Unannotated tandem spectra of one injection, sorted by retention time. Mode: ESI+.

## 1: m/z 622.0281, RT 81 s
over 30% | 622.0307 449.7198 290.9331 228.9647 369.9203 510.9224 545.9306 349.9524 210.9200 430.8669 270.8333 462.0924 541.9758 435.9780 245.9385 329.9569 597.4649
10 to 30% | 524.8512 309.9508 461.0332 351.9560 530.7059 565.9627 451.4499 259.8212 269.8853 535.7830 393.9734

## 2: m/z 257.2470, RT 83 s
over 30% | 257.2435 85.0993 89.0558 144.0010 177.1102 181.0874 143.1066
10 to 30% | 215.9645 222.8991 233.0920 187.1727 213.0066 95.0844 197.1306 219.1929 239.1462 251.0494

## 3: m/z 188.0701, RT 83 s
over 30% | 188.0664 143.9914 117.0578 155.1214 118.9581 141.9496 130.0868 144.0821 168.9781 146.0592 171.0618 113.9621
10 to 30% | 138.9858 165.1472 123.0780 129.0504 135.9674 165.0246

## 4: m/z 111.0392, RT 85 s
over 30% | 87.0042 97.0269 88.0252 93.0543 99.0118 100.0360

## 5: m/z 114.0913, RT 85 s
over 30% | 114.0913
10 to 30% | 94.0464

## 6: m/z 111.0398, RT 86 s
over 30% | 79.0209 87.0060 91.9473 99.0110 96.0095 88.0231 78.0063 97.0270

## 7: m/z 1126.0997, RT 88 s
over 30% | 188.0697 922.0200 205.0941
10 to 30% | 1047.0095 779.5173 647.7972 923.0569 928.4764 157.0836 498.2456 945.2148 847.8895 164.9175 820.9360 964.6943 189.0705 209.0707 637.0099 874.1729 658.5833 565.9772 632.8724 1081.9735 317.9358 678.6967 239.7616 775.6315 1079.7710

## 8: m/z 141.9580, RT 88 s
over 30% | 125.0576 83.0325 114.0895 100.9628 131.9687 113.9643 107.0440 82.0302
10 to 30% | 83.0452
up to 10% | 124.9510

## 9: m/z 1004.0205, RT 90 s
over 30% | 943.9909 944.9750
10 to 30% | 857.7808 834.2484 686.5073 129.0504 753.4470 320.9662 298.9316 267.0937 923.4667 685.6951 154.0881 811.8870 797.7207 554.7957 701.8005 771.5889 791.4895 491.9112 582.7412 677.9608 944.6149 758.3878 945.6356 675.9282 911.9285
up to 10% | 944.8655

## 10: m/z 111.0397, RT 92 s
over 30% | 87.0012 97.0249 90.0070 88.0230 79.0156 96.0055 97.9907 91.0289 99.0137 108.0190 77.9975 84.0463
10 to 30% | 99.8770 87.9394 100.1394

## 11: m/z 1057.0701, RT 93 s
over 30% | 943.9924 945.0096 448.8181 704.7689 397.9806 516.8121 323.2425 584.7010 581.9836 923.0504 407.9969 643.7908 791.8143 922.0173 213.0937 393.2596 680.6398 136.0765 946.0090 540.7963
10 to 30% | 114.1001 202.9902 922.0964 1049.9314 345.8774 140.0707 891.5674 897.1259

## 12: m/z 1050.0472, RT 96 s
over 30% | 129.0528
10 to 30% | 834.7197 128.9940 922.0120 957.9633 128.0857 183.1021 1006.9594 635.8813 867.9652 758.9304 646.7551 1022.0160 662.8649 922.9720 804.9297 114.1001
up to 10% | 792.0829 1023.9680 767.7620 855.8611 693.6882 819.9506 1027.9539

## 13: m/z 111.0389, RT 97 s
over 30% | 99.0132 90.0057 77.9993 97.0289 88.0229
10 to 30% | 109.0525 99.1156

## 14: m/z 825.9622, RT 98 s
over 30% | 825.9586 263.9012
10 to 30% | 676.3940 641.6895 608.1636 558.0786 693.9470 713.8277 783.3738 599.9458 355.9016 427.9163 228.9077 471.9128 758.3885 357.9070 822.0470 823.0105 313.9042 319.9273 770.0333 358.8817 435.9491 675.9650 335.9056 377.9119 647.0384 309.8565

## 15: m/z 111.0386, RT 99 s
over 30% | 88.0227 100.0382 99.0108 87.0072 96.0153 90.0095 97.0250 108.0129 91.9511 100.0082 99.8731 98.9772

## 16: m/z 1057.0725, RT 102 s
over 30% | 943.9927 944.9875 911.4430 484.4667 303.0220 769.9890 895.6322 619.9266 132.1080 921.9758
10 to 30% | 555.1145 586.9529 946.0275 548.8748 915.2158 468.5331 694.7986 782.5949 832.4298 604.6584 1036.9668 1021.0122 898.0015 985.9319 851.0816 372.3406 827.9335 1013.9420

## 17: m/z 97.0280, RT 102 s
over 30% | 97.5131 97.0680

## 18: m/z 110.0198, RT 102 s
over 30% | 99.0140 87.0042 98.0148 108.0149 110.0206 97.0271 96.0071 88.0230 100.0361 79.0156
10 to 30% | 102.0322 77.9993 90.9512 89.0089 98.9989 99.1216 99.9585
up to 10% | 98.8981

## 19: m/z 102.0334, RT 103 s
over 30% | 79.0171 97.0287 91.0251 88.0231

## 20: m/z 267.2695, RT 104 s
over 30% | 81.0680 95.0852 209.1196 127.0059 227.9613 121.9692 162.9729 248.9030 208.0057 186.1123 161.0020 177.1290 249.0473 244.8488 267.2728
10 to 30% | 97.1014 244.0159 248.1008

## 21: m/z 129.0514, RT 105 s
over 30% | 129.0482 110.0178 88.0457 78.8708

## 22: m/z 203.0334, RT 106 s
over 30% | 162.0065 138.0570 89.9605 128.9511 180.0178 137.9496 151.1095 163.9437 178.9804 97.9711 144.1060 134.0089 184.9709
10 to 30% | 146.0574

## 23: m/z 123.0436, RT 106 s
over 30% | 100.0331 79.0170 82.0230 78.8990 88.0238 89.8775 111.0388 91.0246 83.0234 123.0428
10 to 30% | 109.0359 99.9228

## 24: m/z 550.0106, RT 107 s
over 30% | 526.9960 543.9677 527.5873 360.2500 527.4960 539.0135 424.8636 528.1719 115.9593 470.9243 274.8985 359.9520 537.0031 548.2788 320.9130 518.9883 527.2313 230.9241 538.4867 526.7657 217.1904 229.9555 439.8468 133.9721 225.0383 433.9383
10 to 30% | 297.2706 233.0800

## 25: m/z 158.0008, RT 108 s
over 30% | 94.0754 106.9947 113.0663 116.9655 90.9474 111.9635 130.9749 110.9645 124.9977 97.9672 88.0980 95.9686

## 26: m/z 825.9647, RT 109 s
over 30% | 825.9609 263.9017
10 to 30% | 176.1145 555.8411 821.9904 559.9449 245.8971 583.9159 375.9130 199.8110 250.8891 449.9099 637.9387 581.9344 259.9464 265.9258 591.9051 514.6908 584.9227 298.9252 698.3827 276.9163 451.8854 457.8719 639.7275 355.9130 694.0187 712.8777

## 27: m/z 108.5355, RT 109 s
over 30% | 90.9449 87.0017 107.0194 77.9994

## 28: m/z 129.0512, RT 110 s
over 30% | 129.0550 98.5110

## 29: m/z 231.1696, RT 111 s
over 30% | 172.0954 202.0058 190.9640 208.9586 231.1693 142.9629 207.9597 113.9643 196.1300 129.9576
10 to 30% | 166.0708 184.1149 191.0162
up to 10% | 167.0997

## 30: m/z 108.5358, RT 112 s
over 30% | 87.0023 98.0144 90.9455

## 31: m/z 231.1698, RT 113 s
over 30% | 172.0934 87.0432 97.0642 219.1166 212.0939 178.9459 212.1576 212.9836
10 to 30% | 210.1471

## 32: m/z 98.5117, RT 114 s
over 30% | 96.0076

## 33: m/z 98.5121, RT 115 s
over 30% | 98.5117 90.5270

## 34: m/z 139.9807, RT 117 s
over 30% | 139.9828 82.0260 79.0315 97.0445 121.0247 108.0397 116.9675 98.9544
10 to 30% | 121.0443 131.9732 122.9722 115.9678
up to 10% | 117.8615

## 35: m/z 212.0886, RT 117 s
over 30% | 212.0868 130.0900 195.1185 154.9333 195.9991 113.9409
10 to 30% | 105.0338 149.0565 165.0783 194.9458 176.9278 152.0763 169.9408 152.9331 153.0880 166.9840 133.9675 131.1728 179.1426 131.0863

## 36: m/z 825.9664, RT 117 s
over 30% | 825.9666 822.0524 583.9257 469.9240 243.8946 579.9329 597.8781 756.0526 313.9323 357.9032 693.9186 693.9576 575.8804 549.1589 706.7124 371.8689 613.0068 261.8985 593.3710 322.9246 581.9357
10 to 30% | 449.9138 695.9249 431.7917 622.4236 822.0035 475.8203 542.8601

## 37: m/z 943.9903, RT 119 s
over 30% | 943.9925
10 to 30% | 447.6692 939.8561 454.0005 941.9720 815.9028 631.8575 556.1595
up to 10% | 488.8434 221.0836 352.3589 768.5280 927.2408 802.9290 786.5874 844.9397 510.7339 530.9213 715.9005 795.1015 930.5610 83.0234 790.7912 808.0631 850.0729 324.1010 709.9398 919.0146

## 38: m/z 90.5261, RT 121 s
over 30% | 88.0233 86.9992

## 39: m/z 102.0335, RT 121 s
over 30% | 88.0245 97.0250 79.0175

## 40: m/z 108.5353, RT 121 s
over 30% | 87.0032 86.0040 97.0269

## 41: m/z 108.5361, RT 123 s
over 30% | 98.0133 87.0024 99.0168 90.9474 97.0270 98.8526
10 to 30% | 100.0142

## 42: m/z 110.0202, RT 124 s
over 30% | 87.0030 96.0123 110.0221 99.0152 88.0243 97.0270 103.9711
10 to 30% | 79.0157 99.9427

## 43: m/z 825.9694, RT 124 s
over 30% | 825.9662 264.8830 245.8934 226.1073 265.8966 727.7522
10 to 30% | 335.9167 608.6591 423.9956 530.8529 806.9733 471.9131 366.9481 243.8917 520.4025 531.8198 357.9034 635.9470 284.8956 348.1663 628.2353 813.9512 263.9068 317.9288 735.7862 378.9059 747.9905 778.3858

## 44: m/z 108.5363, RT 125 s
over 30% | 87.0046 98.0144 105.0054 106.0346 97.0270 96.0065 90.9436 97.9987 104.0136

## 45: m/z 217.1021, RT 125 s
over 30% | 183.1036 113.9622 181.1224 152.9529 156.9666 97.0250 181.9876 173.0806 144.0776 136.0696 159.1584 201.1113
10 to 30% | 158.0493 193.0189

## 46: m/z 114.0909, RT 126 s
over 30% | 114.0905
10 to 30% | 97.0642

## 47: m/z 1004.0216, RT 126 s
over 30% | 943.9878 944.9972 944.0644 815.0405
10 to 30% | 422.8176 856.4435 353.0013 434.0173 268.1119 889.8714 558.9810 706.9297 862.0142 687.1491 923.0452 968.0193 834.1520 859.6520 515.8640 761.9680 929.2765 912.1219 487.1749 779.0515 820.0367 901.4786 484.8872 948.9531

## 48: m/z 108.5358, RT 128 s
over 30% | 98.5131 87.0042 98.0144 96.0094

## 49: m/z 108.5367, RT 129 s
over 30% | 96.0153 87.0055 98.0139 105.0094 90.0604
10 to 30% | 77.9958 99.0523 87.0432

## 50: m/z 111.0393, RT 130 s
over 30% | 87.0034 99.0122 77.9978 97.0281 79.0186
10 to 30% | 91.0270 86.0759 88.0252 100.0153 96.0065 111.0357 100.0310 90.9493 90.0039 104.9056 102.0363 100.0240 75.9968
up to 10% | 100.0997

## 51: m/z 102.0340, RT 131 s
over 30% | 88.0229 79.0192 86.0575

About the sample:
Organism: Homo sapiens
MS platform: maXis
Study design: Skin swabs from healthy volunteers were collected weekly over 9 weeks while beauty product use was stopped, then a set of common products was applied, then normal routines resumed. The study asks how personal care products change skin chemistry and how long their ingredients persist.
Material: skin swab, Face
Method: C18 positive ESI, maXis Q-TOF
Treatment: personal products before study
Clinical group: healthy
Time: week 0
Data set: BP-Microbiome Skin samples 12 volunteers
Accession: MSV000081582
